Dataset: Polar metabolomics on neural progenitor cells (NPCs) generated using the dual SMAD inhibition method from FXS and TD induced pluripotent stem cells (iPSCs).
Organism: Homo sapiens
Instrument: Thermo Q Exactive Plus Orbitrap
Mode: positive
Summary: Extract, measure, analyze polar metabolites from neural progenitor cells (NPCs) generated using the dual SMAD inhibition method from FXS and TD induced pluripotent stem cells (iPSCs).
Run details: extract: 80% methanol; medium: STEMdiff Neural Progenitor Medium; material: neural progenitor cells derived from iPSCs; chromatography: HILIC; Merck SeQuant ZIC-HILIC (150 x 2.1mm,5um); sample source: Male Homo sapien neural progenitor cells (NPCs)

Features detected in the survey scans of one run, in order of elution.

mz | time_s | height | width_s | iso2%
165.068 | 369 | 6.7e4 | 21 | -
254.102 | 369 | 5.3e4 | 7 | -
313.176 | 369 | 5.1e4 | 23 | -
302.123 | 369 | 4.8e4 | 13 | -
140.082 | 370 | 4.1e5 | 88 | -
141.051 | 370 | 1.3e5 | 43 | -
141.139 | 370 | 7.4e4 | 41 | -
155.107 | 370 | 5.2e4 | 26 | -
317.045 | 370 | 4.1e4 | 10 | -
531.408 | 370 | 3.9e4 | 7 | -
109.076 | 371 | 5.0e5 | 37 | -
194.048 | 371 | 4.7e5 | 23 | -
121.076 | 371 | 1.7e5 | 14 | -
139.087 | 371 | 1.2e5 | 46 | -
131.060 | 371 | 1.0e5 | 21 | -
267.059 | 371 | 9.2e4 | 14 | -
147.055 | 371 | 8.2e4 | 39 | -
133.076 | 371 | 7.2e4 | 10 | -
191.103 | 371 | 6.4e4 | 17 | -
181.108 | 371 | 5.7e4 | 29 | -
216.030 | 371 | 5.6e4 | 13 | -
187.108 | 373 | 4.4e5 | 20 | -
190.013 | 373 | 7.0e4 | 7 | -
322.910 | 373 | 4.0e4 | 14 | -
128.954 | 374 | 5.2e5 | 31 | -
174.039 | 374 | 1.9e5 | 16 | -
125.107 | 374 | 9.9e4 | 44 | -
141.102 | 374 | 9.4e4 | 44 | -
122.006 | 374 | 8.2e4 | 33 | -
188.093 | 374 | 7.5e4 | 38 | -
112.076 | 374 | 7.5e4 | 34 | -
177.113 | 374 | 7.1e4 | 30 | -
120.972 | 374 | 6.2e4 | 14 | -
101.108 | 376 | 5.8e5 | 17 | -
144.927 | 376 | 1.8e5 | 27 | -
155.154 | 376 | 1.5e5 | 14 | -
148.076 | 376 | 1.1e5 | 47 | -
150.077 | 376 | 1.1e5 | 16 | -
160.133 | 376 | 7.3e4 | 23 | -
137.107 | 376 | 7.2e4 | 36 | -
